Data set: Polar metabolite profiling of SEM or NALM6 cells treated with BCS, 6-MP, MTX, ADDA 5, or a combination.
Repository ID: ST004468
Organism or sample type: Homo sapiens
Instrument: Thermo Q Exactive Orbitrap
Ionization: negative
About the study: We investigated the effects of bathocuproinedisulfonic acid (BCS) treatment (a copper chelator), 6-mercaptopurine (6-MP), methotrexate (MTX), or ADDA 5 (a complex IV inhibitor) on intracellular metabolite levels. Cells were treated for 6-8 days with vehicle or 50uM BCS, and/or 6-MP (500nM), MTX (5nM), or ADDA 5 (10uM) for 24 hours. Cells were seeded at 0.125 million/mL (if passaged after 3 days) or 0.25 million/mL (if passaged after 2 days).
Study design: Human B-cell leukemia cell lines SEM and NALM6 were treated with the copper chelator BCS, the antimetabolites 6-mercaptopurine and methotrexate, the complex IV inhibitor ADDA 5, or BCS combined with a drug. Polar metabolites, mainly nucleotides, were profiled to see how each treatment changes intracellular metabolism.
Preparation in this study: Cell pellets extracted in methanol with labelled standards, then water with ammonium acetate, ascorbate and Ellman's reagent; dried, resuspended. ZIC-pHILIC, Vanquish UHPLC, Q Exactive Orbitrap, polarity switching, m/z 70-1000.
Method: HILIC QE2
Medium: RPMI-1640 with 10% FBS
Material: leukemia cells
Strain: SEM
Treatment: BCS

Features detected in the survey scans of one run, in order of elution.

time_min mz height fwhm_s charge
11.90 319.078 2.6e5 3 -
11.90 228.997 2.4e5 3 -
11.90 229.083 2.2e5 4 -
11.90 150.953 2.2e5 13 -
11.90 294.083 2.2e5 3 -
11.90 130.016 2.0e5 25 -
11.90 404.028 2.0e5 3 -
11.90 617.955 2.0e5 12 -
11.90 151.052 1.7e5 22 -
11.90 113.026 1.7e5 55 -
11.92 128.969 1.3e6 12 1
11.92 200.954 4.4e5 12 -
11.92 221.944 4.2e5 12 -
11.92 222.937 3.6e5 12 -
11.92 202.942 3.1e5 15 -
11.92 365.055 2.2e5 19 -
11.92 215.057 2.0e5 19 -
11.94 226.933 3.7e5 12 -
11.94 410.991 2.5e5 11 -
11.95 290.948 8.1e5 10 1
11.95 132.996 5.4e5 13 -
11.95 296.026 3.9e5 19 -
11.95 300.914 3.1e5 12 -
11.95 617.154 3.0e5 13 1
11.95 149.956 2.8e5 13 -
11.95 204.980 2.5e5 12 -
11.95 263.052 2.2e5 13 -
11.95 452.083 2.0e5 12 -
11.97 299.916 3.9e5 12 1
11.97 270.992 1.7e5 19 -
11.97 119.000 2.2e6 9 -
11.97 364.052 1.5e6 15 -
11.97 292.067 4.9e5 27 -
11.97 221.939 4.8e5 13 -
11.97 154.948 4.7e5 12 -
11.97 110.971 3.9e5 19 -
11.97 88.991 3.9e5 16 -
11.97 278.015 3.7e5 18 -
11.97 88.986 3.6e5 10 -
11.97 219.063 3.5e5 15 -
11.97 588.076 3.3e5 13 1
11.97 89.010 2.5e5 7 -
11.97 304.012 2.3e5 13 1
11.97 222.944 2.2e5 9 -
11.99 289.001 1.7e5 16 -
12.00 200.966 2.2e5 19 -
12.05 96.960 2.2e6 4 -
12.05 210.973 2.5e5 15 -
12.10 105.020 1.2e6 17 -
12.10 261.073 1.8e5 12 -
12.12 594.927 2.3e5 12 1
12.15 320.063 5.2e5 21 1
12.15 418.030 1.9e5 23 -
12.17 235.010 8.1e5 14 -
12.19 392.904 2.8e5 15 1
12.19 304.982 2.4e5 15 -
12.20 442.017 5.7e5 16 -
12.20 231.015 3.1e5 15 -
12.20 492.932 1.8e5 17 -
12.22 251.962 7.3e5 14 2
12.22 402.995 4.7e5 15 -
12.22 611.114 2.6e5 21 -
12.22 504.930 1.6e6 14 1
12.22 194.928 6.5e5 14 -
12.22 460.052 3.3e5 11 -
12.22 142.016 3.1e5 18 -
12.22 118.943 2.9e5 36 -
12.22 174.042 2.2e5 15 -
12.22 98.956 2.2e5 20 -
12.22 111.021 1.7e5 17 -
12.24 362.084 9.8e5 14 1
12.25 186.005 5.0e5 18 -
12.25 216.910 4.2e5 24 -
12.25 78.959 1.9e5 33 -
12.25 100.988 1.8e5 8 -
12.27 216.015 1.6e6 17 1
12.27 124.018 1.4e6 15 1
12.27 123.010 1.1e6 15 1
12.27 125.026 6.8e5 17 1
12.27 290.968 3.5e5 14 -
12.27 365.036 3.3e5 16 1
12.29 440.049 2.6e5 11 -
12.30 103.004 3.1e5 49 -
12.30 318.047 2.4e5 20 -
12.30 316.031 1.8e5 15 1
12.32 305.063 3.5e5 12 1
12.35 244.046 5.0e5 12 1
12.35 100.988 1.7e5 6 -
12.37 191.021 2.0e6 24 1
12.39 423.023 3.2e5 9 -
12.42 163.026 2.2e6 17 1
12.42 338.989 1.4e6 21 1
12.42 310.988 2.5e5 15 -
12.42 289.068 2.1e5 13 1
12.45 604.071 3.5e5 13 1
12.45 361.052 1.9e5 12 -
12.49 360.069 2.6e5 12 1
12.50 251.470 5.3e5 12 -
12.52 333.047 1.8e5 37 1
12.53 201.041 2.3e5 18 -
12.55 481.977 1.2e6 16 1
12.55 477.100 4.4e5 15 1
12.55 503.946 4.0e5 16 1
12.55 449.058 3.2e5 14 -
12.55 219.015 2.0e5 18 -
12.58 94.981 2.6e6 39 -
12.58 421.063 4.5e5 18 -
12.58 344.977 3.0e5 14 1
12.60 382.063 7.0e5 13 1
12.60 363.038 3.2e5 15 -
12.60 453.089 2.1e5 48 -
12.60 452.105 1.7e5 30 1
12.60 402.012 1.7e5 19 -
12.63 335.062 1.1e6 81 1
12.63 247.010 5.1e5 13 1
12.63 337.041 4.6e5 31 -
12.63 380.052 2.6e5 15 -
12.63 130.034 2.2e5 12 -
12.63 359.026 2.1e5 16 1
12.63 369.000 2.0e5 20 -
12.63 431.047 1.8e5 17 1
12.65 360.058 2.9e5 16 1
12.65 274.057 3.1e5 13 -
12.65 458.902 2.4e5 27 -
12.65 261.073 1.8e5 12 -
12.67 402.046 1.1e6 12 1
12.67 491.079 1.7e5 27 -
12.68 197.977 1.9e6 10 -
12.68 381.048 1.0e6 13 1
12.68 128.037 6.5e5 185 -
12.68 197.974 6.0e5 15 -
12.68 243.062 4.0e5 10 1
12.68 76.970 3.7e5 192 -
12.68 287.052 3.6e5 11 1
12.68 154.986 2.2e5 21 -
12.70 135.987 1.1e6 16 -
12.70 153.991 7.7e5 9 -
12.70 154.003 6.0e5 16 -
12.70 326.061 4.7e5 12 1
12.70 390.068 4.2e5 16 1
12.70 125.008 3.3e5 16 -
12.70 140.037 2.9e5 10 -
12.70 184.026 1.9e5 13 -
12.72 335.026 1.7e5 21 -
12.73 110.992 2.8e6 16 1
12.73 116.984 2.4e6 15 -
12.73 108.005 2.3e6 18 -
12.73 198.987 1.3e6 18 -
12.73 138.987 7.4e5 18 -
12.73 107.992 7.3e5 18 -
12.73 96.970 4.0e5 154 -
12.73 139.995 3.4e5 16 -
12.73 96.004 2.5e5 16 -
12.73 166.016 2.3e5 15 -
12.75 151.995 2.3e6 16 1
12.75 136.995 8.6e5 18 -
12.75 168.985 7.0e5 18 -
12.75 167.990 3.4e5 13 -
12.75 418.963 3.3e5 12 1
12.75 330.047 3.0e5 14 -
12.75 351.057 2.0e5 16 -
12.75 518.090 1.7e5 19 -
12.77 319.031 7.8e5 17 1
12.78 94.980 2.4e6 4 -
12.78 219.969 5.4e5 20 -
12.78 214.986 3.1e5 18 -
12.78 291.036 2.4e5 15 -
12.78 109.009 2.2e5 18 -
12.80 259.046 2.3e5 17 1
12.80 233.031 2.0e5 11 -
12.80 198.008 1.9e5 6 -
12.80 177.041 1.7e5 12 -
12.82 267.072 3.1e5 15 1
12.83 461.057 1.5e6 14 1
12.83 339.057 5.2e5 17 1
12.83 287.041 3.6e5 14 -
12.83 251.041 2.6e5 12 -
12.83 352.052 1.7e5 27 -
12.85 80.965 6.5e5 230 -
12.85 349.042 3.4e5 14 -
12.85 422.088 2.3e5 9 1
12.85 236.998 2.3e5 27 -
12.88 94.981 2.5e6 35 -
12.88 226.019 2.9e5 27 -
12.90 215.978 2.0e5 18 -
12.93 115.078 2.1e5 498 -
12.95 134.995 1.9e5 23 -
12.98 304.031 2.1e5 15 -
12.98 260.041 1.9e5 13 1
13.00 375.068 2.4e5 20 1
13.03 427.054 2.3e5 18 -
13.05 96.960 7.5e5 21 -
13.05 172.026 5.1e5 48 -
13.05 138.966 3.9e5 26 -
13.05 91.022 3.7e5 253 -
13.08 256.955 7.6e5 20 -
13.08 221.031 2.2e5 14 -
13.10 87.009 6.1e5 143 -
13.12 337.042 1.1e6 15 1
13.15 271.473 3.3e5 19 2
